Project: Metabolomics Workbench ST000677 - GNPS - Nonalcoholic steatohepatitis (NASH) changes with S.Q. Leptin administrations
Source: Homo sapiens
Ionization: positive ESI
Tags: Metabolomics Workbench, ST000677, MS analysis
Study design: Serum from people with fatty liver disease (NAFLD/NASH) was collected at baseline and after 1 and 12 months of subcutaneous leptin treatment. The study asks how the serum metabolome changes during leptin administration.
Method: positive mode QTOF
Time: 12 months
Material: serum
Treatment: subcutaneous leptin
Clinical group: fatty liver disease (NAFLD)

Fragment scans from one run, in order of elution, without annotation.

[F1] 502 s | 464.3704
{Mz 73.048 Int 3 / Mz 74.098 Int 43 / Mz 343.017 Int 1 / Mz 413.813 Int 5 / Mz 431.103 Int 7 / Mz 434.823 Int 2 / Mz 447.343 Int 2 / Mz 464.377 Int 100}

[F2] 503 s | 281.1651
{Mz 121.029 Int 3 / Mz 122.030 Int 4 / Mz 149.022 Int 47 / Mz 150.026 Int 80 / Mz 151.028 Int 100 / Mz 206.089 Int 8 / Mz 207.090 Int 17 / Mz 281.165 Int 20}

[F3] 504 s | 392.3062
{Mz 71.087 Int 3 / Mz 113.132 Int 3 / Mz 149.022 Int 100 / Mz 150.026 Int 49 / Mz 167.034 Int 14 / Mz 168.037 Int 8 / Mz 279.157 Int 7 / Mz 280.161 Int 9}

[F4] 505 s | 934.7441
{Mz 184.074 Int 5 / Mz 656.593 Int 15 / Mz 876.677 Int 100}

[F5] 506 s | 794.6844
{Mz 184.073 Int 4 / Mz 252.270 Int 1 / Mz 264.268 Int 11 / Mz 282.279 Int 1 / Mz 602.615 Int 1 / Mz 614.620 Int 4 / Mz 616.625 Int 1 / Mz 616.647 Int 1 / Mz 632.611 Int 1 / Mz 632.637 Int 2 / Mz 735.483 Int 2 / Mz 735.539 Int 2 / Mz 792.143 Int 1 / Mz 794.684 Int 100}

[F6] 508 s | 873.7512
{Mz 184.072 Int 14 / Mz 815.698 Int 100 / Mz 873.742 Int 30}

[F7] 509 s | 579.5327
{Mz 301.141 Int 100 / Mz 579.530 Int 53}

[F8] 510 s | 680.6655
{Mz 59.062 Int 15 / Mz 264.268 Int 1 / Mz 381.301 Int 4 / Mz 383.314 Int 4 / Mz 407.316 Int 4 / Mz 409.332 Int 2 / Mz 435.348 Int 2 / Mz 439.201 Int 1 / Mz 495.263 Int 4 / Mz 547.470 Int 2 / Mz 551.329 Int 5 / Mz 575.501 Int 5 / Mz 603.533 Int 1 / Mz 604.602 Int 5 / Mz 607.390 Int 7 / Mz 622.611 Int 1 / Mz 663.451 Int 26 / Mz 678.504 Int 1 / Mz 680.663 Int 100}

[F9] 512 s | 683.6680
{Mz 59.062 Int 12 / Mz 60.066 Int 3 / Mz 383.319 Int 3 / Mz 385.309 Int 2 / Mz 386.306 Int 5 / Mz 408.298 Int 1 / Mz 408.323 Int 4 / Mz 409.321 Int 12 / Mz 410.340 Int 1 / Mz 577.504 Int 3 / Mz 578.514 Int 19 / Mz 578.547 Int 2 / Mz 579.560 Int 2 / Mz 606.590 Int 3 / Mz 606.626 Int 8 / Mz 609.409 Int 3 / Mz 624.622 Int 6 / Mz 648.580 Int 2 / Mz 665.640 Int 8 / Mz 666.460 Int 19 / Mz 666.487 Int 7 / Mz 683.672 Int 100}

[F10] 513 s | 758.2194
{Mz 147.065 Int 1 / Mz 184.072 Int 3 / Mz 207.032 Int 1 / Mz 221.083 Int 3 / Mz 267.000 Int 1 / Mz 281.051 Int 14 / Mz 295.103 Int 1 / Mz 326.965 Int 1 / Mz 341.017 Int 6 / Mz 355.068 Int 5 / Mz 415.033 Int 5 / Mz 429.086 Int 9 / Mz 503.106 Int 13 / Mz 741.204 Int 1 / Mz 755.793 Int 1 / Mz 758.220 Int 100}

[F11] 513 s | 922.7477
{Mz 644.594 Int 100 / Mz 778.606 Int 4 / Mz 837.678 Int 23 / Mz 922.740 Int 45}

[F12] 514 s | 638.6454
{Mz 339.288 Int 60 / Mz 509.164 Int 7 / Mz 509.192 Int 5 / Mz 565.246 Int 8 / Mz 603.531 Int 77 / Mz 603.592 Int 6 / Mz 620.602 Int 9 / Mz 620.625 Int 18 / Mz 620.672 Int 3 / Mz 621.308 Int 58 / Mz 621.532 Int 8 / Mz 621.570 Int 7 / Mz 621.601 Int 5 / Mz 638.639 Int 100}

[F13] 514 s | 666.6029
{Mz 339.284 Int 32 / Mz 341.301 Int 3 / Mz 367.317 Int 31 / Mz 369.343 Int 3 / Mz 631.562 Int 100 / Mz 648.624 Int 5 / Mz 649.571 Int 8 / Mz 666.607 Int 93}

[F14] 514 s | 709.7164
{Mz 59.062 Int 3 / Mz 60.067 Int 1 / Mz 88.113 Int 12 / Mz 102.128 Int 1 / Mz 236.232 Int 2 / Mz 430.229 Int 1 / Mz 552.322 Int 1 / Mz 604.591 Int 6 / Mz 604.622 Int 4 / Mz 604.648 Int 1 / Mz 608.394 Int 3 / Mz 622.602 Int 3 / Mz 622.627 Int 1 / Mz 633.632 Int 3 / Mz 650.623 Int 2 / Mz 664.452 Int 5 / Mz 671.590 Int 2 / Mz 671.610 Int 1 / Mz 674.653 Int 1 / Mz 709.707 Int 100}

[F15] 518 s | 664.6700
{Mz 59.063 Int 8 / Mz 266.280 Int 1 / Mz 278.283 Int 3 / Mz 279.287 Int 4 / Mz 280.288 Int 1 / Mz 495.267 Int 3 / Mz 496.265 Int 3 / Mz 551.320 Int 1 / Mz 552.327 Int 5 / Mz 606.619 Int 2 / Mz 608.390 Int 6 / Mz 628.626 Int 3 / Mz 629.523 Int 1 / Mz 646.636 Int 35 / Mz 647.665 Int 2 / Mz 662.545 Int 1 / Mz 664.666 Int 100}

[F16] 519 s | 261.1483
{Mz 83.000 Int 16 / Mz 98.974 Int 100 / Mz 99.979 Int 72 / Mz 140.001 Int 41 / Mz 141.002 Int 28 / Mz 158.991 Int 30 / Mz 159.033 Int 34 / Mz 160.004 Int 45 / Mz 244.140 Int 37}

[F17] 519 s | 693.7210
{Mz 88.113 Int 19 / Mz 262.248 Int 10 / Mz 301.139 Int 8 / Mz 302.140 Int 12 / Mz 303.150 Int 6 / Mz 338.276 Int 14 / Mz 395.359 Int 3 / Mz 396.355 Int 4 / Mz 413.265 Int 22 / Mz 414.271 Int 33 / Mz 415.270 Int 32 / Mz 588.619 Int 3 / Mz 606.618 Int 12 / Mz 630.614 Int 18 / Mz 648.626 Int 21 / Mz 658.554 Int 6 / Mz 658.583 Int 13 / Mz 658.636 Int 3 / Mz 675.675 Int 4 / Mz 676.595 Int 13 / Mz 676.613 Int 3 / Mz 693.714 Int 100}

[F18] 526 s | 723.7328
{Mz 59.062 Int 1 / Mz 88.112 Int 21 / Mz 250.250 Int 1 / Mz 495.268 Int 1 / Mz 551.330 Int 1 / Mz 607.389 Int 2 / Mz 618.617 Int 13 / Mz 636.620 Int 5 / Mz 663.448 Int 7 / Mz 706.513 Int 1 / Mz 723.730 Int 100}

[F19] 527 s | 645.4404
{Mz 262.250 Int 1 / Mz 264.268 Int 1 / Mz 401.224 Int 1 / Mz 439.273 Int 1 / Mz 589.376 Int 1 / Mz 610.521 Int 1 / Mz 627.593 Int 1 / Mz 643.395 Int 1 / Mz 645.437 Int 100}

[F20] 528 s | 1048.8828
{Mz 413.260 Int 6 / Mz 413.277 Int 5 / Mz 657.565 Int 3 / Mz 658.608 Int 100 / Mz 935.544 Int 3 / Mz 1048.881 Int 87}

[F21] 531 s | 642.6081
{Mz 313.276 Int 3 / Mz 341.302 Int 42 / Mz 369.340 Int 2 / Mz 607.564 Int 72 / Mz 625.570 Int 3 / Mz 642.611 Int 100}

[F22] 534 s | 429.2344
{Mz 59.062 Int 2 / Mz 149.092 Int 1 / Mz 165.095 Int 14 / Mz 189.132 Int 2 / Mz 205.118 Int 5 / Mz 222.911 Int 3 / Mz 347.221 Int 4 / Mz 369.012 Int 3 / Mz 383.334 Int 10 / Mz 429.241 Int 100}

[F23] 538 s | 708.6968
{Mz 59.063 Int 20 / Mz 264.268 Int 1 / Mz 407.316 Int 1 / Mz 409.330 Int 6 / Mz 411.347 Int 8 / Mz 435.345 Int 10 / Mz 437.363 Int 1 / Mz 463.378 Int 1 / Mz 521.458 Int 1 / Mz 549.488 Int 1 / Mz 575.504 Int 10 / Mz 603.534 Int 3 / Mz 632.633 Int 7 / Mz 650.645 Int 2 / Mz 706.445 Int 2 / Mz 708.695 Int 100}

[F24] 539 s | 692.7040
{Mz 59.063 Int 7 / Mz 301.141 Int 24 / Mz 302.142 Int 18 / Mz 413.267 Int 50 / Mz 414.268 Int 89 / Mz 674.644 Int 6 / Mz 692.699 Int 100}

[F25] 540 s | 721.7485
{Mz 59.063 Int 3 / Mz 88.113 Int 20 / Mz 184.073 Int 1 / Mz 397.273 Int 1 / Mz 448.359 Int 1 / Mz 449.354 Int 1 / Mz 451.219 Int 3 / Mz 576.506 Int 2 / Mz 580.536 Int 7 / Mz 616.654 Int 2 / Mz 634.638 Int 10 / Mz 634.670 Int 2 / Mz 686.612 Int 2 / Mz 703.661 Int 1 / Mz 704.634 Int 1 / Mz 704.743 Int 3 / Mz 721.752 Int 100}

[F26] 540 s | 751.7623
{Mz 88.112 Int 17 / Mz 89.115 Int 2 / Mz 102.129 Int 20 / Mz 632.636 Int 11 / Mz 634.643 Int 3 / Mz 650.631 Int 3 / Mz 663.443 Int 2 / Mz 664.669 Int 3 / Mz 709.388 Int 3 / Mz 710.382 Int 62 / Mz 711.381 Int 2 / Mz 749.163 Int 2 / Mz 751.765 Int 100}

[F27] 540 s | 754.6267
{Mz 672.622 Int 100 / Mz 695.458 Int 6 / Mz 712.380 Int 8 / Mz 713.387 Int 24 / Mz 719.653 Int 4}

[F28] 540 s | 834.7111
{Mz 184.073 Int 9 / Mz 221.084 Int 2 / Mz 355.066 Int 3 / Mz 356.065 Int 2 / Mz 357.069 Int 3 / Mz 521.457 Int 3 / Mz 535.436 Int 17 / Mz 537.452 Int 17 / Mz 547.472 Int 16 / Mz 549.488 Int 8 / Mz 561.439 Int 2 / Mz 561.458 Int 2 / Mz 563.467 Int 7 / Mz 575.500 Int 6 / Mz 589.482 Int 13 / Mz 591.503 Int 2 / Mz 617.522 Int 3 / Mz 651.513 Int 2 / Mz 651.545 Int 3 / Mz 775.517 Int 4 / Mz 817.694 Int 8 / Mz 834.716 Int 100}

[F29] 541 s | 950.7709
{Mz 301.138 Int 3 / Mz 672.625 Int 100 / Mz 865.703 Int 5 / Mz 868.745 Int 3 / Mz 950.772 Int 92}

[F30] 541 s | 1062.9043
{Mz 413.267 Int 11 / Mz 672.626 Int 100 / Mz 1062.895 Int 82}

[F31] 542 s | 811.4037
{Mz 184.072 Int 13 / Mz 185.077 Int 1 / Mz 628.532 Int 1 / Mz 693.359 Int 1 / Mz 709.375 Int 32 / Mz 752.537 Int 1 / Mz 811.406 Int 100}

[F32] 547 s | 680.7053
{Mz 439.201 Int 3 / Mz 495.265 Int 14 / Mz 551.324 Int 14 / Mz 607.393 Int 22 / Mz 663.448 Int 100}

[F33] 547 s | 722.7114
{Mz 59.062 Int 7 / Mz 423.349 Int 2 / Mz 425.361 Int 6 / Mz 437.363 Int 1 / Mz 449.367 Int 4 / Mz 451.376 Int 2 / Mz 463.377 Int 1 / Mz 465.389 Int 1 / Mz 477.392 Int 2 / Mz 505.416 Int 1 / Mz 521.461 Int 2 / Mz 547.486 Int 1 / Mz 561.483 Int 1 / Mz 563.510 Int 1 / Mz 575.503 Int 5 / Mz 581.539 Int 1 / Mz 589.522 Int 2 / Mz 646.636 Int 2 / Mz 664.653 Int 1 / Mz 704.691 Int 1 / Mz 705.500 Int 1 / Mz 722.712 Int 100}

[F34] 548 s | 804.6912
{Mz 88.112 Int 1 / Mz 184.072 Int 10 / Mz 413.264 Int 32 / Mz 414.269 Int 30 / Mz 493.413 Int 1 / Mz 495.439 Int 7 / Mz 521.462 Int 2 / Mz 573.489 Int 2 / Mz 575.496 Int 6 / Mz 577.514 Int 1 / Mz 577.537 Int 1 / Mz 601.520 Int 1 / Mz 621.479 Int 4 / Mz 621.506 Int 1 / Mz 686.645 Int 3 / Mz 744.629 Int 1 / Mz 745.494 Int 6 / Mz 787.628 Int 1 / Mz 804.683 Int 100}

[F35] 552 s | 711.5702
{Mz 343.224 Int 10 / Mz 411.345 Int 66 / Mz 412.349 Int 86 / Mz 437.361 Int 58 / Mz 438.364 Int 78 / Mz 439.377 Int 10 / Mz 440.382 Int 14 / Mz 465.393 Int 16 / Mz 466.398 Int 32 / Mz 467.404 Int 3 / Mz 468.411 Int 7 / Mz 493.424 Int 21 / Mz 494.428 Int 55 / Mz 496.447 Int 5 / Mz 521.456 Int 16 / Mz 522.459 Int 44 / Mz 524.480 Int 4 / Mz 549.488 Int 8 / Mz 550.489 Int 35 / Mz 577.516 Int 18 / Mz 578.519 Int 100 / Mz 694.610 Int 5}

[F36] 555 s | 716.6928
{Mz 59.062 Int 25 / Mz 434.336 Int 1 / Mz 714.424 Int 1 / Mz 716.690 Int 100}

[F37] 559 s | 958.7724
{Mz 301.141 Int 26 / Mz 680.621 Int 100}

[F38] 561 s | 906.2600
{Mz 207.031 Int 1 / Mz 221.083 Int 3 / Mz 266.994 Int 1 / Mz 281.050 Int 3 / Mz 295.102 Int 1 / Mz 341.017 Int 4 / Mz 355.069 Int 11 / Mz 369.126 Int 1 / Mz 415.035 Int 1 / Mz 429.087 Int 15 / Mz 489.055 Int 1 / Mz 503.104 Int 2 / Mz 577.124 Int 1 / Mz 651.131 Int 1 / Mz 889.224 Int 1 / Mz 893.723 Int 1 / Mz 906.261 Int 100}

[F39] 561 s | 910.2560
{Mz 221.079 Int 1 / Mz 222.083 Int 1 / Mz 281.052 Int 1 / Mz 282.051 Int 2 / Mz 283.046 Int 1 / Mz 341.017 Int 1 / Mz 355.067 Int 2 / Mz 356.064 Int 1 / Mz 357.068 Int 3 / Mz 429.091 Int 2 / Mz 430.085 Int 3 / Mz 431.090 Int 4 / Mz 432.088 Int 2 / Mz 433.085 Int 2 / Mz 597.481 Int 2 / Mz 598.490 Int 3 / Mz 599.503 Int 2 / Mz 600.517 Int 1 / Mz 767.598 Int 1 / Mz 892.704 Int 1 / Mz 893.240 Int 1 / Mz 910.258 Int 100}

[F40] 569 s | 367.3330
{Mz 88.112 Int 100 / Mz 89.116 Int 35 / Mz 322.309 Int 4 / Mz 367.336 Int 14}

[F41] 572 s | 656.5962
{Mz 271.224 Int 4 / Mz 369.349 Int 100 / Mz 439.374 Int 4 / Mz 639.570 Int 12 / Mz 656.593 Int 32}

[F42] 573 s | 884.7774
{Mz 573.487 Int 53 / Mz 575.501 Int 100 / Mz 599.499 Int 5 / Mz 601.515 Int 10 / Mz 611.466 Int 5 / Mz 625.516 Int 3 / Mz 849.690 Int 4 / Mz 867.705 Int 34}

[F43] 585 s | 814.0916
{Mz 124.999 Int 4 / Mz 166.064 Int 4 / Mz 184.072 Int 100 / Mz 185.074 Int 5 / Mz 524.478 Int 9 / Mz 551.486 Int 9 / Mz 552.495 Int 8 / Mz 553.518 Int 4 / Mz 554.537 Int 6 / Mz 575.496 Int 10 / Mz 577.517 Int 8 / Mz 577.545 Int 3 / Mz 795.687 Int 6 / Mz 795.763 Int 4 / Mz 797.643 Int 4}

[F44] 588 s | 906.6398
{Mz 88.112 Int 5 / Mz 355.068 Int 7 / Mz 429.088 Int 10 / Mz 559.472 Int 7 / Mz 561.474 Int 10 / Mz 573.503 Int 6 / Mz 577.521 Int 6 / Mz 585.487 Int 5 / Mz 591.532 Int 5 / Mz 601.511 Int 7 / Mz 603.534 Int 19 / Mz 607.527 Int 7 / Mz 609.477 Int 6 / Mz 611.520 Int 5 / Mz 619.538 Int 5 / Mz 649.516 Int 5 / Mz 821.657 Int 18 / Mz 847.636 Int 8 / Mz 848.680 Int 76 / Mz 889.696 Int 8 / Mz 889.732 Int 9 / Mz 906.633 Int 100}

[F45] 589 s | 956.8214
{Mz 88.113 Int 5 / Mz 871.682 Int 1 / Mz 873.689 Int 2 / Mz 874.692 Int 47 / Mz 898.700 Int 11 / Mz 956.815 Int 100}

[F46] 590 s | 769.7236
{Mz 467.406 Int 27 / Mz 468.411 Int 64 / Mz 469.415 Int 100 / Mz 470.415 Int 64 / Mz 493.427 Int 19 / Mz 494.425 Int 46 / Mz 495.429 Int 92 / Mz 496.434 Int 77 / Mz 497.448 Int 28 / Mz 498.448 Int 22 / Mz 521.451 Int 15 / Mz 522.459 Int 46 / Mz 523.461 Int 87 / Mz 524.463 Int 82 / Mz 525.478 Int 10 / Mz 549.484 Int 11 / Mz 550.491 Int 33 / Mz 551.491 Int 84 / Mz 552.492 Int 81 / Mz 578.518 Int 16 / Mz 579.525 Int 39 / Mz 580.529 Int 49}

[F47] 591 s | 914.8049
{Mz 88.112 Int 4 / Mz 577.518 Int 10 / Mz 578.515 Int 7 / Mz 579.515 Int 5 / Mz 597.484 Int 4 / Mz 601.517 Int 27 / Mz 602.520 Int 63 / Mz 603.524 Int 100 / Mz 604.532 Int 57 / Mz 605.538 Int 56 / Mz 614.482 Int 6 / Mz 615.487 Int 11 / Mz 617.508 Int 5 / Mz 879.745 Int 11 / Mz 897.737 Int 65}

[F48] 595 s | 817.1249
{Mz 184.072 Int 8 / Mz 205.159 Int 6 / Mz 233.190 Int 3 / Mz 495.440 Int 4 / Mz 517.424 Int 15 / Mz 519.442 Int 11 / Mz 521.444 Int 6 / Mz 521.468 Int 4 / Mz 543.439 Int 14 / Mz 545.447 Int 4 / Mz 547.479 Int 4 / Mz 549.489 Int 20 / Mz 550.497 Int 5 / Mz 551.507 Int 12 / Mz 575.497 Int 9 / Mz 577.516 Int 100 / Mz 578.526 Int 9 / Mz 799.660 Int 5 / Mz 799.692 Int 10}

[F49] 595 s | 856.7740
{Mz 261.221 Int 8 / Mz 263.237 Int 3 / Mz 299.257 Int 3 / Mz 337.273 Int 7 / Mz 557.456 Int 12 / Mz 559.470 Int 97 / Mz 561.486 Int 100 / Mz 563.503 Int 3 / Mz 571.471 Int 13 / Mz 573.482 Int 9 / Mz 575.501 Int 20 / Mz 583.467 Int 5 / Mz 585.485 Int 16 / Mz 587.498 Int 8 / Mz 597.486 Int 88 / Mz 599.502 Int 43 / Mz 821.698 Int 10 / Mz 839.709 Int 72 / Mz 853.998 Int 4}

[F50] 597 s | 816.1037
{Mz 184.072 Int 100 / Mz 185.073 Int 6 / Mz 519.450 Int 15 / Mz 545.454 Int 3 / Mz 549.481 Int 5 / Mz 575.510 Int 4 / Mz 577.511 Int 14 / Mz 577.533 Int 13 / Mz 586.472 Int 3 / Mz 599.497 Int 3 / Mz 601.515 Int 5 / Mz 758.587 Int 6 / Mz 797.694 Int 5 / Mz 799.704 Int 8}

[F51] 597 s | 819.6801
{Mz 519.440 Int 50 / Mz 520.443 Int 75 / Mz 521.455 Int 76 / Mz 522.458 Int 100 / Mz 523.470 Int 22 / Mz 524.475 Int 36 / Mz 545.456 Int 38 / Mz 546.459 Int 67 / Mz 547.471 Int 35 / Mz 548.474 Int 63 / Mz 549.486 Int 11 / Mz 550.491 Int 20 / Mz 573.486 Int 40 / Mz 574.490 Int 78 / Mz 575.502 Int 18 / Mz 576.505 Int 41 / Mz 601.517 Int 37 / Mz 602.521 Int 82 / Mz 604.533 Int 8 / Mz 784.687 Int 13 / Mz 802.698 Int 49 / Mz 817.098 Int 8}

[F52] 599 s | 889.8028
{Mz 575.501 Int 4 / Mz 576.505 Int 8 / Mz 577.517 Int 61 / Mz 578.521 Int 100 / Mz 590.482 Int 3 / Mz 603.533 Int 3 / Mz 604.535 Int 8 / Mz 616.499 Int 6 / Mz 872.741 Int 36}

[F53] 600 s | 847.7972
{Mz 546.459 Int 19 / Mz 547.464 Int 47 / Mz 548.471 Int 77 / Mz 549.477 Int 99 / Mz 550.483 Int 97 / Mz 551.493 Int 49 / Mz 552.496 Int 36 / Mz 572.472 Int 12 / Mz 573.478 Int 25 / Mz 574.484 Int 36 / Mz 575.494 Int 34 / Mz 576.495 Int 34 / Mz 577.509 Int 10 / Mz 578.511 Int 10 / Mz 600.504 Int 37 / Mz 601.509 Int 80 / Mz 602.512 Int 80 / Mz 603.523 Int 8 / Mz 604.530 Int 8 / Mz 812.706 Int 17 / Mz 830.721 Int 100 / Mz 845.042 Int 7}

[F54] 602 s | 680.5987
{Mz 295.223 Int 4 / Mz 369.351 Int 71 / Mz 495.266 Int 17 / Mz 551.328 Int 17 / Mz 607.392 Int 27 / Mz 663.452 Int 100 / Mz 663.573 Int 17 / Mz 680.590 Int 8}

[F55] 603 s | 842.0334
{Mz 88.114 Int 37 / Mz 89.113 Int 20 / Mz 184.070 Int 55 / Mz 525.484 Int 22 / Mz 550.494 Int 17 / Mz 551.499 Int 11 / Mz 552.498 Int 26 / Mz 552.527 Int 35 / Mz 553.498 Int 100 / Mz 554.500 Int 23 / Mz 554.516 Int 58 / Mz 571.486 Int 18 / Mz 578.523 Int 9 / Mz 579.512 Int 24 / Mz 579.543 Int 47 / Mz 580.502 Int 24 / Mz 580.539 Int 38 / Mz 603.535 Int 48 / Mz 626.515 Int 12 / Mz 783.595 Int 21 / Mz 823.727 Int 21 / Mz 839.017 Int 7}

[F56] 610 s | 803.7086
{Mz 184.074 Int 1 / Mz 245.231 Int 1 / Mz 521.450 Int 14 / Mz 521.483 Int 2 / Mz 523.471 Int 23 / Mz 524.085 Int 1 / Mz 535.477 Int 1 / Mz 547.472 Int 16 / Mz 549.485 Int 8 / Mz 549.529 Int 1 / Mz 551.528 Int 1 / Mz 575.506 Int 15 / Mz 577.512 Int 3 / Mz 603.518 Int 2 / Mz 603.542 Int 3 / Mz 785.671 Int 3 / Mz 785.697 Int 4 / Mz 803.703 Int 100}

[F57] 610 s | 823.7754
{Mz 521.452 Int 12 / Mz 522.455 Int 43 / Mz 523.463 Int 80 / Mz 524.469 Int 93 / Mz 525.476 Int 89 / Mz 526.479 Int 63 / Mz 547.473 Int 10 / Mz 548.473 Int 54 / Mz 549.475 Int 100 / Mz 550.482 Int 91 / Mz 551.492 Int 30 / Mz 552.495 Int 25 / Mz 575.498 Int 8 / Mz 576.504 Int 42 / Mz 577.508 Int 88 / Mz 578.513 Int 91 / Mz 579.526 Int 13 / Mz 580.527 Int 12 / Mz 604.535 Int 7 / Mz 605.537 Int 20 / Mz 606.539 Int 24 / Mz 806.721 Int 12}

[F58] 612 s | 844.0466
{Mz 184.070 Int 26 / Mz 262.266 Int 15 / Mz 264.272 Int 15 / Mz 265.270 Int 4 / Mz 545.464 Int 100 / Mz 547.488 Int 28 / Mz 548.491 Int 17 / Mz 549.462 Int 28 / Mz 549.490 Int 11 / Mz 573.486 Int 11 / Mz 575.492 Int 11 / Mz 577.506 Int 17 / Mz 577.532 Int 29 / Mz 598.512 Int 52 / Mz 826.668 Int 14}

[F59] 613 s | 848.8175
{Mz 547.471 Int 27 / Mz 548.474 Int 76 / Mz 549.481 Int 100 / Mz 550.490 Int 100 / Mz 551.493 Int 100 / Mz 552.504 Int 11 / Mz 553.509 Int 11 / Mz 573.488 Int 20 / Mz 574.490 Int 65 / Mz 575.495 Int 86 / Mz 576.505 Int 54 / Mz 577.510 Int 64 / Mz 578.520 Int 10 / Mz 579.526 Int 11 / Mz 601.519 Int 17 / Mz 602.522 Int 67 / Mz 603.525 Int 89 / Mz 604.534 Int 4 / Mz 605.539 Int 6 / Mz 813.722 Int 10 / Mz 831.734 Int 44 / Mz 846.049 Int 7}

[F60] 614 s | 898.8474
{Mz 245.226 Int 4 / Mz 261.221 Int 4 / Mz 263.237 Int 9 / Mz 265.252 Int 4 / Mz 337.274 Int 6 / Mz 339.289 Int 7 / Mz 575.503 Int 3 / Mz 577.514 Int 5 / Mz 578.522 Int 6 / Mz 579.525 Int 6 / Mz 599.501 Int 81 / Mz 601.516 Int 100 / Mz 603.529 Int 28 / Mz 625.510 Int 3 / Mz 627.532 Int 4 / Mz 863.747 Int 13 / Mz 881.755 Int 83 / Mz 895.911 Int 6}

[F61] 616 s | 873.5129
{Mz 261.221 Int 9 / Mz 262.225 Int 4 / Mz 263.237 Int 8 / Mz 313.274 Int 6 / Mz 337.274 Int 4 / Mz 339.289 Int 4 / Mz 573.486 Int 58 / Mz 574.489 Int 49 / Mz 575.500 Int 100 / Mz 576.504 Int 69 / Mz 577.516 Int 49 / Mz 578.520 Int 44 / Mz 599.501 Int 90 / Mz 600.505 Int 67 / Mz 601.517 Int 32 / Mz 602.519 Int 36 / Mz 603.534 Int 4 / Mz 604.537 Int 6 / Mz 838.735 Int 15 / Mz 855.743 Int 19 / Mz 856.744 Int 75 / Mz 870.986 Int 6}

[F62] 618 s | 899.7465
{Mz 261.221 Int 9 / Mz 262.225 Int 5 / Mz 263.237 Int 6 / Mz 265.252 Int 5 / Mz 339.289 Int 9 / Mz 340.293 Int 6 / Mz 575.502 Int 15 / Mz 576.506 Int 24 / Mz 578.520 Int 7 / Mz 598.489 Int 6 / Mz 599.501 Int 66 / Mz 600.504 Int 82 / Mz 601.516 Int 60 / Mz 602.519 Int 76 / Mz 603.533 Int 42 / Mz 604.535 Int 56 / Mz 625.517 Int 15 / Mz 626.522 Int 29 / Mz 628.537 Int 7 / Mz 864.751 Int 24 / Mz 882.759 Int 100 / Mz 896.919 Int 8}

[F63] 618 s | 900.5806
{Mz 261.220 Int 5 / Mz 262.223 Int 4 / Mz 263.234 Int 4 / Mz 339.288 Int 5 / Mz 340.292 Int 5 / Mz 575.500 Int 7 / Mz 576.505 Int 12 / Mz 577.509 Int 14 / Mz 578.519 Int 5 / Mz 599.501 Int 43 / Mz 600.505 Int 99 / Mz 601.510 Int 100 / Mz 602.520 Int 88 / Mz 603.525 Int 85 / Mz 604.537 Int 50 / Mz 605.539 Int 45 / Mz 625.517 Int 5 / Mz 626.521 Int 16 / Mz 627.526 Int 17 / Mz 865.752 Int 16 / Mz 882.761 Int 14 / Mz 883.764 Int 95}
